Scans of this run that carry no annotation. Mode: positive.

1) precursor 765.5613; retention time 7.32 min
  Ion m/z    Height
-------------------
 360.2502       128
 361.2557        33
 382.2709       933
 383.2747       268
 384.2742        29
 406.2928       999
 407.2961       247
 408.2969        63
 409.3043        20

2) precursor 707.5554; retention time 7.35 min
  Ion m/z    Height
-------------------
 348.2878       300
 349.2900        80
 382.2728       999
 383.2762       260
 384.2780        37

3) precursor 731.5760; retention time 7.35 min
  Ion m/z    Height
-------------------
 348.2879       615
 349.2895       118
 360.2503       151
 361.2535        40
 376.2463        65
 382.2726        79
 383.2761        36
 406.2942       999
 407.2968       255
 408.3017        39

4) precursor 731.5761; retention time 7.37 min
  Ion m/z    Height
-------------------
 348.2891       500
 349.2913        88
 360.2527       135
 361.2541        35
 406.2942       999
 407.2977       206
 408.2994        32

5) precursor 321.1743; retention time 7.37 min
  Ion m/z    Height
-------------------
 121.1053       616
 135.0429       683
 163.1191       999
 223.0810       916
 276.1588       766
 277.1155       716
 278.2697       699
 305.3083       733
 316.1632       633
 319.1598       982

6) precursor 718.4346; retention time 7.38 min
  Ion m/z    Height
-------------------
 262.2147       259
 346.2366       238
 348.2883       299
 360.2507       225
 363.1779       363
 376.2448       999
 377.2505       292
 379.2293       339
 672.4420       477
 716.4317       552

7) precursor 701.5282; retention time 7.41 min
  Ion m/z    Height
-------------------
 197.0502       104
 348.2891       999
 349.2032       100
 349.2891       300
 354.2619        80
 360.2510        90
 375.2469       138
 376.2463       754
 377.2477       193
 395.2057        84

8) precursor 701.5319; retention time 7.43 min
  Ion m/z    Height
-------------------
 348.2874       854
 349.2908       450
 354.2642       220
 356.2636       141
 357.2824       141
 376.2461       999
 377.2519       375
 395.2093       368
 396.1979       207
 406.2929       181

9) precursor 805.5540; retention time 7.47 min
  Ion m/z    Height
-------------------
 360.2505        86
 382.2682        88
 406.2926       999
 407.2965       464
 420.2967        73
 422.2664       908
 423.2704       527
 424.2732       144
 482.2762        65
 482.3182        63

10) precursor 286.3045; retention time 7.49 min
  Ion m/z    Height
-------------------
 143.1019       254
 154.1007       210
 155.1774       294
 176.1212       290
 232.7371       236
 261.1627       268
 267.1080       326
 268.3107       254
 284.2948       335
 284.3307       999

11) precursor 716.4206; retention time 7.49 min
  Ion m/z    Height
-------------------
 262.2169       308
 347.2442       262
 348.2518       260
 360.2532       203
 364.2522       185
 376.2475       999
 377.2495       413
 406.2938       310
 407.2921       197
 672.4482       226

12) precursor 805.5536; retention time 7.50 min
  Ion m/z    Height
-------------------
 185.0794       123
 267.1536       115
 335.9337        87
 360.2493       103
 406.2934       999
 407.2958       441
 408.2980       123
 422.2679       862
 423.2719       534
 424.2701       117

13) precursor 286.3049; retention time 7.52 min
  Ion m/z    Height
-------------------
 117.0675       465
 168.0050       425
 173.1047       475
 174.0618       534
 204.9078       366
 246.9205       455
 253.0601       376
 266.2534       346
 284.2955       841
 284.3304       999

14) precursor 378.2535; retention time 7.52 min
  Ion m/z    Height
-------------------
 135.0912       186
 161.1066       177
 188.9406       232
 253.0822       182
 253.1044       191
 271.1177       186
 276.1881       177
 291.1566       327
 348.1581       200
 376.2436       999

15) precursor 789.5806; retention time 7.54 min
  Ion m/z    Height
-------------------
 155.0810        36
 348.2974        57
 354.2666        35
 360.2514       127
 361.2494        53
 406.2953       999
 407.2982       277
 408.3001        47
 697.7592        38
 745.4549        37

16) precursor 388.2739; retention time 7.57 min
  Ion m/z    Height
-------------------
 139.0782       808
 144.1026       735
 176.1027       867
 190.1203       897
 259.0890       706
 259.1691       691
 267.1698       749
 288.1874       999
 328.2481       720
 370.2721       926

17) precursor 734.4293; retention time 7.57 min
  Ion m/z    Height
-------------------
 348.2895       249
 360.2498       365
 376.2466       565
 382.2722       999
 383.2716       287
 392.2362       253
 406.2955       400
 407.2973       197
 688.4469       161
 732.4332       129

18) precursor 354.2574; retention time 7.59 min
  Ion m/z    Height
-------------------
 126.1000       136
 128.1043       141
 156.1023       717
 163.1491       191
 174.1103       538
 212.2026       743
 245.1781       139
 331.3013       208
 336.2525       999
 337.2607       265

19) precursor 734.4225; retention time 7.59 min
  Ion m/z    Height
-------------------
 140.1145       107
 348.2862       232
 360.2512       197
 376.2456       371
 377.2393       109
 382.2698       999
 383.2766       285
 406.2918       379
 407.2959       120
 732.4241       115

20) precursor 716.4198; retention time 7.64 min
  Ion m/z    Height
-------------------
 346.2319        86
 347.2425       157
 348.2874       101
 363.1779       229
 364.2500        85
 376.2460       999
 377.2522       321
 379.2338        97
 670.4324        97
 672.4461       211

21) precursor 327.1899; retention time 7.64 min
  Ion m/z    Height
-------------------
 128.1006        57
 157.1447        70
 186.2145        59
 187.0357        61
 201.9950        61
 294.2782       999
 295.2820       335
 296.2891       100
 325.2168       104
 325.2728        59

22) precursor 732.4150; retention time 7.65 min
  Ion m/z    Height
-------------------
 226.9558       169
 348.2876       302
 349.2903       267
 360.2491       425
 361.2441       231
 376.2468       972
 378.2547       244
 382.2735       204
 383.2746       363
 406.2932       999

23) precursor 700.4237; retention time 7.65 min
  Ion m/z    Height
-------------------
 140.1059       188
 205.0836       154
 348.2870       509
 349.2011       170
 354.2669       221
 355.2605       168
 376.2450       999
 377.2446       167
 378.2526       116
 698.4288       130

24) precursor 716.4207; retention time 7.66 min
  Ion m/z    Height
-------------------
 347.2437        79
 360.2527        63
 363.1765       148
 376.2461       999
 377.2491       294
 379.2314        53
 392.2373        68
 670.4247        53
 672.4441       130
 673.4467        78

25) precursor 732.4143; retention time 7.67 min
  Ion m/z    Height
-------------------
 348.2855       316
 360.2484       403
 376.2473       999
 377.2492       213
 378.2665       176
 382.2692       184
 406.2901       619
 407.2994       211
 688.4377       176
 698.4120       196

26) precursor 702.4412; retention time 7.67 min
  Ion m/z    Height
-------------------
 345.1656       159
 348.2871       340
 349.1979       290
 349.2908       123
 366.2082       100
 376.2467       999
 377.2484       293
 429.2618       101
 657.4033       177
 700.4348       290

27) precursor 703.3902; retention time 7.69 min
  Ion m/z    Height
-------------------
 234.1819       130
 347.1837       103
 348.2873       175
 349.1976       192
 349.2895       110
 354.2659       272
 376.2459       999
 377.2486       337
 539.3317       183
 657.3940       235

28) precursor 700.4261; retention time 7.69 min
  Ion m/z    Height
-------------------
 347.1804       289
 348.2882       332
 354.2640       205
 360.2570       129
 376.2464       999
 377.2499       432
 499.3051       134
 657.3995       151
 698.4265       160
 700.4360       282

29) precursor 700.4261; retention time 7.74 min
  Ion m/z    Height
-------------------
 140.1095       188
 317.1295       136
 349.2069       133
 354.2649       436
 360.2545       277
 376.2464       999
 377.2506       263
 611.3490       134
 657.3928       250
 700.4321       274

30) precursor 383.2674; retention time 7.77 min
  Ion m/z    Height
-------------------
 114.0064       432
 152.0621       432
 155.1009       451
 185.0435       394
 212.2027       999
 214.0889       423
 262.0358       394
 330.0111       461
 330.3294       769
 363.7301       567

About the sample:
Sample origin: Cyanobacteria
Instrument: maXis
Preparation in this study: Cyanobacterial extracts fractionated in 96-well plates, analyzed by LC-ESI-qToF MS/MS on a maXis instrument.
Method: LC-ESI-qToF MS/MS, maXis
Title: Cyanobacteria
